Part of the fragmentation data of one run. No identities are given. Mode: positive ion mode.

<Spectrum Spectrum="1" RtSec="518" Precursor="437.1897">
<mass_to_charge>437.188 229.139 183.130 209.058 435.188 237.091 267.104 377.225 70.030</mass_to_charge>
<intensity>100.0 15.3 7.1 6.2 5.7 5.5 5.2 5.2 4.9</intensity>
</Spectrum>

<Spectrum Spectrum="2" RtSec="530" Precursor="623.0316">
<mass_to_charge>540.004 623.032 477.986 558.013 475.987 455.984 393.965 415.968 541.005 413.970 457.978 331.943 290.913 351.951 289.931 311.936 620.706 333.938</mass_to_charge>
<intensity>100.0 95.9 40.8 32.3 21.9 21.8 20.5 13.1 11.8 9.9 9.8 9.7 6.5 6.1 6.0 5.9 5.7 5.3</intensity>
</Spectrum>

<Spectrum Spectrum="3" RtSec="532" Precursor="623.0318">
<mass_to_charge>540.003 623.031 477.987 558.014 455.983 393.962 475.988 415.967 413.972 331.944 541.000 158.940 457.979 226.933 287.932 351.947 559.024 329.945</mass_to_charge>
<intensity>100.0 88.3 32.0 29.9 21.0 17.9 16.4 15.0 13.9 12.4 9.0 8.4 7.9 7.8 7.0 5.8 4.7 4.6</intensity>
</Spectrum>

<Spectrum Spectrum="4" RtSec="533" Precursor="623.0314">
<mass_to_charge>623.032 540.004 477.985 558.020 393.962 455.983 475.990 413.973 331.941 415.965 353.940 290.916 620.708 373.954 395.962 125.965 457.989 541.003</mass_to_charge>
<intensity>100.0 97.0 46.2 32.4 26.6 20.6 20.5 15.2 14.0 12.2 8.3 8.1 7.6 6.1 5.9 5.5 5.2 5.2</intensity>
</Spectrum>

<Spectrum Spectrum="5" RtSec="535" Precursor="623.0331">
<mass_to_charge>540.004 623.031 477.987 558.015 393.963 475.993 455.982 413.974 415.968 158.941 351.952 331.945 541.012 457.975 329.951 620.713 226.932 333.940</mass_to_charge>
<intensity>100.0 95.0 44.4 31.8 29.4 23.8 21.6 18.0 11.7 11.3 10.9 10.4 9.4 8.3 8.2 7.1 6.9 6.4</intensity>
</Spectrum>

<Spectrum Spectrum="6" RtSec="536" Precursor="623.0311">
<mass_to_charge>623.032 540.003 477.984 558.013 393.963 455.984 475.992 413.973 415.969 541.013 289.933 620.708 331.947 351.951 226.932 204.953 269.921 329.946</mass_to_charge>
<intensity>100.0 87.4 39.9 27.5 22.9 19.4 18.1 12.9 12.8 9.5 8.5 8.3 7.8 7.8 6.5 6.3 5.4 4.8</intensity>
</Spectrum>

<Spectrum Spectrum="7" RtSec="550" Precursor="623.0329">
<mass_to_charge>540.004 623.032 477.987 558.015 393.961 455.982 475.989 413.973 415.965 331.944 541.009 351.950 457.980 289.930 416.953 269.926 287.933 311.939</mass_to_charge>
<intensity>100.0 96.4 43.8 30.9 23.7 20.7 19.9 15.2 14.0 12.0 10.5 8.3 7.4 6.6 4.9 4.7 4.4 4.4</intensity>
</Spectrum>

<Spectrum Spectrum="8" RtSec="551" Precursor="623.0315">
<mass_to_charge>540.003 623.032 477.985 558.015 393.963 455.983 475.989 415.966 541.008 413.968 331.943 457.978 351.953 290.915 291.926 289.929 125.967 395.963</mass_to_charge>
<intensity>100.0 84.8 32.9 30.2 20.5 18.8 17.9 12.5 11.3 9.3 7.8 6.5 6.3 5.3 5.0 5.0 4.8 4.4</intensity>
</Spectrum>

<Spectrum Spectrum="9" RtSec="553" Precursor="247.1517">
<mass_to_charge>124.060 148.063 165.091 107.031 125.063 83.028</mass_to_charge>
<intensity>100.0 21.5 10.4 6.6 5.5 4.3</intensity>
</Spectrum>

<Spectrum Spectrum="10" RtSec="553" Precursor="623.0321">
<mass_to_charge>540.003 623.032 477.986 558.016 393.964 475.989 455.982 331.944 415.966 413.972 351.951 541.009 289.933 457.980 333.939 478.986 353.946 291.931</mass_to_charge>
<intensity>100.0 95.1 43.1 33.0 23.8 22.4 16.9 13.7 13.4 13.3 9.6 8.7 7.4 7.1 5.2 5.1 4.8 4.7</intensity>
</Spectrum>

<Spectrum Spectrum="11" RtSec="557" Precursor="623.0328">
<mass_to_charge>540.004 623.032 477.985 558.014 393.963 475.991 455.982 413.971 415.965 331.944 541.003 351.951 289.931 457.979 309.941 290.916 291.927 395.958</mass_to_charge>
<intensity>100.0 87.2 31.0 29.4 22.5 21.4 17.6 16.0 10.8 10.5 7.6 7.5 6.8 6.1 5.4 5.1 4.9 4.5</intensity>
</Spectrum>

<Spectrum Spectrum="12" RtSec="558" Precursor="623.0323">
<mass_to_charge>540.004 623.031 477.986 558.016 475.988 393.964 455.982 413.970 415.965 331.943 351.951 541.007 289.931 457.980 291.926 269.923 478.981 333.939</mass_to_charge>
<intensity>100.0 95.4 41.8 33.2 20.8 19.4 18.5 14.1 13.6 10.7 9.5 8.5 7.4 6.9 6.1 5.7 4.7 4.4</intensity>
</Spectrum>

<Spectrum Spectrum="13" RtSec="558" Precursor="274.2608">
<mass_to_charge>274.261 256.251 106.057 88.044 102.062 257.249 254.230 173.061</mass_to_charge>
<intensity>100.0 17.3 13.1 9.9 7.0 5.2 4.8 3.7</intensity>
</Spectrum>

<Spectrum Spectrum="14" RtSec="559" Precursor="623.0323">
<mass_to_charge>540.004 623.032 477.986 558.015 393.965 475.990 455.984 413.970 415.966 331.944 351.952 541.008 457.980 289.931 287.935 373.959 352.937 333.940</mass_to_charge>
<intensity>100.0 87.8 34.6 29.8 21.2 20.7 20.6 15.4 12.7 10.7 9.1 8.2 6.2 5.0 5.0 4.9 4.6 4.5</intensity>
</Spectrum>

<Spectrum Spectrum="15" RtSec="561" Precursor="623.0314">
<mass_to_charge>540.003 623.031 477.986 558.014 475.990 393.965 455.983 413.971 415.967 331.944 541.006 351.951 289.931 457.978 125.965 269.924 287.935 373.957</mass_to_charge>
<intensity>100.0 90.0 38.8 36.6 24.6 24.5 23.7 16.0 14.9 12.9 12.0 10.8 8.2 7.6 5.9 5.8 5.3 5.2</intensity>
</Spectrum>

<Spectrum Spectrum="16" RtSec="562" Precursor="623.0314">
<mass_to_charge>540.004 623.032 477.986 558.016 393.964 475.989 455.983 413.970 331.943 415.967 541.006 351.951 289.930 269.924 353.946 457.978 373.956 291.926</mass_to_charge>
<intensity>100.0 84.6 34.3 31.7 20.3 19.8 18.0 13.8 13.3 13.0 9.2 9.1 7.2 5.7 4.8 4.7 4.1 4.0</intensity>
</Spectrum>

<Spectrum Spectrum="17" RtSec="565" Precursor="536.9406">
<mass_to_charge>263.124 129.077 70.031 169.111 84.050 120.053 226.139 136.051 264.129 217.116 197.109 326.159 389.175 245.112 233.111 166.063 181.078 240.119</mass_to_charge>
<intensity>100.0 32.4 24.0 22.5 21.8 20.2 18.8 18.5 17.3 16.0 14.9 11.9 11.6 11.2 9.3 8.7 8.7 7.6</intensity>
</Spectrum>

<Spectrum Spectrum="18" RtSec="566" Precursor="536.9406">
<mass_to_charge>263.123 129.076 169.113 197.109 70.031 226.139 120.054 209.072 389.176 136.051 84.049 217.116 264.128 326.161 240.119 371.172 245.115 181.076</mass_to_charge>
<intensity>100.0 38.6 29.8 28.4 25.0 23.1 17.2 14.6 14.6 13.9 13.2 13.0 12.7 12.5 10.7 9.3 9.2 8.8</intensity>
</Spectrum>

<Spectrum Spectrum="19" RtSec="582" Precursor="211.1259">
<mass_to_charge>211.126 154.050 70.031 98.030 114.063 138.103 183.128 86.065 122.996 155.131 130.975 153.042 134.998 137.043 72.011 71.034 110.032 92.989</mass_to_charge>
<intensity>100.0 99.7 67.0 56.5 55.6 52.7 36.5 27.1 23.4 19.8 14.3 13.4 13.2 10.5 10.3 9.8 9.5 9.3</intensity>
</Spectrum>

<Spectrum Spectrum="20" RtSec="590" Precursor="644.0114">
<mass_to_charge>644.012 70.030 622.027 171.057 211.127 129.075 189.067 115.059 197.110 336.906 86.030 212.086 127.062 197.079 245.118 155.058 187.053</mass_to_charge>
<intensity>100.0 11.0 9.7 7.9 7.7 7.7 6.5 6.3 6.2 5.8 5.8 5.7 5.5 5.1 5.1 4.6 4.6</intensity>
</Spectrum>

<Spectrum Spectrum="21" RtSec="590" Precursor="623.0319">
<mass_to_charge>540.004 623.031 477.984 558.015 475.989 455.982 393.963 413.971 415.966 331.944 541.006 351.950 289.930 457.980 269.924 353.948 287.935 329.949</mass_to_charge>
<intensity>100.0 99.0 38.5 31.9 21.4 20.3 19.1 13.6 12.1 11.1 9.3 9.2 6.8 5.4 5.0 4.4 4.3 4.2</intensity>
</Spectrum>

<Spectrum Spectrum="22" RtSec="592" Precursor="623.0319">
<mass_to_charge>540.004 623.032 477.985 558.015 393.964 475.990 455.982 413.970 415.966 331.944 351.951 541.004 289.930 457.980 353.946 291.926 290.916 287.935</mass_to_charge>
<intensity>100.0 95.6 38.8 33.9 22.7 22.1 20.9 13.6 13.3 12.4 9.8 9.8 6.7 6.3 4.9 4.6 4.3 4.1</intensity>
</Spectrum>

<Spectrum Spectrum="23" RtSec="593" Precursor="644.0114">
<mass_to_charge>644.010 622.032 302.934 127.061 129.076 311.218 143.058 211.123 197.070</mass_to_charge>
<intensity>100.0 10.8 6.6 6.6 6.0 4.7 4.5 4.5 4.4</intensity>
</Spectrum>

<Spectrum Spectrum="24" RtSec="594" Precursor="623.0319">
<mass_to_charge>540.004 623.032 477.985 558.015 475.990 393.964 455.983 415.966 413.970 331.945 351.950 541.005 289.930 353.947 457.978 269.922 395.961</mass_to_charge>
<intensity>100.0 91.6 38.2 31.2 20.1 19.4 18.7 13.2 13.0 11.1 8.5 8.4 7.0 5.1 5.0 4.5 4.2</intensity>
</Spectrum>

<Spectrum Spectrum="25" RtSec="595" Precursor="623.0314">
<mass_to_charge>540.004 623.032 477.986 558.015 393.964 475.990 455.983 413.971 415.967 541.006 331.944 351.951 289.931 457.977 353.949 291.928 395.959 329.948</mass_to_charge>
<intensity>100.0 92.7 36.7 34.1 23.1 22.8 20.5 16.1 13.8 11.7 10.3 8.5 7.1 6.4 4.9 4.7 4.7 4.5</intensity>
</Spectrum>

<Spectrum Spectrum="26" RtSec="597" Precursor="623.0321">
<mass_to_charge>540.004 623.032 477.985 558.015 393.964 475.989 455.983 415.966 413.970 541.006 331.944 351.951 457.978 289.932 353.948 395.958 373.956 291.926</mass_to_charge>
<intensity>100.0 92.6 37.4 33.0 22.2 19.9 17.4 13.3 12.1 10.8 10.3 7.7 7.2 6.3 4.7 4.6 4.4 4.0</intensity>
</Spectrum>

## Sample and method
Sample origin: Staphylococcus sp.
MS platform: impact HD
Medium: TSB
Extract: SPE HLB, 100% MeOH elution
Material: culture extract of skin isolate
Setting: human skin isolate
Study: Human Skin Microbiome Isolates
Tags: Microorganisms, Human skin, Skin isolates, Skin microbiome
